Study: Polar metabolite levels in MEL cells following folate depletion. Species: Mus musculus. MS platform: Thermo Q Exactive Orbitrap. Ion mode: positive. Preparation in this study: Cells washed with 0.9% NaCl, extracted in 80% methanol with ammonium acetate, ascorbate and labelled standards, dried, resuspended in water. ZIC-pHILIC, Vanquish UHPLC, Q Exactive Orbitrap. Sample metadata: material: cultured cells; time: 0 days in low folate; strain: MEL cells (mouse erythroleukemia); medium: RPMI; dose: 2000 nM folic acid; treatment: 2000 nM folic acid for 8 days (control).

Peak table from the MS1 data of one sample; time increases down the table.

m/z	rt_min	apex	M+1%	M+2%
141.139	7.60	2.4e5	-	-
156.149	7.60	1.8e5	-	-
212.212	7.60	1.5e5	-	-
647.456	7.60	1.1e5	-	-
439.101	7.60	9.0e4	-	-
311.269	7.60	8.4e4	-	-
287.196	7.60	7.8e4	-	-
359.254	7.60	6.7e4	-	-
296.258	7.60	6.5e4	-	-
454.407	7.60	6.3e4	-	-
343.233	7.64	4.4e5	16	-
307.113	7.64	4.3e5	11	-
233.914	7.64	3.5e5	-	-
235.913	7.64	2.8e5	-	-
377.112	7.64	2.3e5	-	-
226.045	7.64	1.6e5	-	-
229.199	7.64	1.6e5	-	-
140.126	7.64	1.5e5	-	-
250.050	7.64	1.5e5	-	-
191.111	7.64	1.4e5	-	-
144.096	7.64	1.3e5	-	-
230.139	7.64	1.3e5	-	-
787.601	7.64	1.3e5	-	-
261.054	7.64	1.2e5	-	-
194.113	7.64	1.2e5	-	-
664.459	7.64	1.2e5	-	-
330.263	7.64	1.1e5	-	-
620.435	7.64	1.0e5	-	-
570.456	7.64	9.8e4	-	-
214.099	7.64	9.6e4	-	-
227.175	7.64	9.5e4	-	-
256.175	7.64	9.4e4	-	-
316.211	7.64	9.3e4	-	-
333.168	7.64	9.2e4	-	-
415.210	7.64	9.1e4	-	-
271.081	7.64	8.6e4	-	-
268.158	7.64	8.5e4	-	-
356.243	7.64	8.3e4	-	-
344.315	7.64	7.4e4	-	-
413.198	7.64	7.2e4	-	-
343.295	7.64	7.2e4	-	-
280.190	7.64	6.5e4	-	-
512.415	7.64	6.1e4	-	-
147.044	7.68	5.6e5	12	-
119.049	7.68	5.0e5	-	-
229.154	7.68	3.4e5	-	-
130.067	7.68	3.2e5	-	-
137.079	7.68	2.9e5	-	-
89.107	7.68	2.7e5	-	-
127.076	7.68	2.5e5	-	-
156.074	7.68	2.3e5	-	-
139.050	7.68	1.8e5	-	-
171.074	7.68	1.8e5	-	-
288.202	7.68	1.7e5	-	-
116.037	7.68	1.7e5	-	-
142.096	7.68	1.5e5	-	-
90.091	7.68	1.1e5	-	-
251.981	7.68	1.1e5	-	-
444.308	7.68	1.1e5	-	-
185.184	7.68	1.0e5	-	-
257.151	7.68	8.7e4	-	-
290.268	7.68	8.5e4	-	-
277.150	7.68	7.8e4	-	-
437.345	7.68	7.3e4	-	-
352.320	7.68	7.1e4	-	-
403.170	7.68	7.1e4	-	-
223.100	7.68	6.6e4	-	-
260.149	7.68	6.4e4	-	-
267.155	7.72	5.2e5	-	-
422.159	7.72	4.4e5	19	-
431.384	7.72	2.7e5	28	-
404.148	7.72	2.5e5	-	-
214.180	7.72	2.5e5	-	-
263.076	7.72	2.5e5	17	-
189.087	7.72	1.9e5	-	-
132.102	7.72	1.7e5	-	-
143.081	7.72	1.6e5	-	-
173.081	7.72	1.5e5	-	-
146.081	7.72	1.5e5	-	-
460.269	7.72	1.3e5	32	-
234.097	7.72	1.3e5	-	-
183.078	7.72	1.2e5	-	-
151.012	7.72	1.1e5	-	-
174.998	7.72	1.1e5	-	-
308.134	7.72	1.1e5	-	-
371.128	7.72	1.1e5	-	-
344.206	7.72	1.1e5	-	-
260.196	7.72	1.1e5	-	-
150.112	7.72	1.0e5	-	-
255.008	7.72	9.2e4	-	-
160.097	7.72	9.1e4	-	-
131.118	7.72	8.9e4	-	-
244.118	7.72	8.7e4	-	-
204.063	7.72	8.5e4	-	-
147.076	7.72	7.9e4	-	-
283.190	7.72	6.2e4	-	-
168.138	7.75	1.3e5	-	-
192.118	7.75	1.1e5	-	-
237.196	7.75	9.9e4	-	-
114.111	7.75	6.6e4	-	-
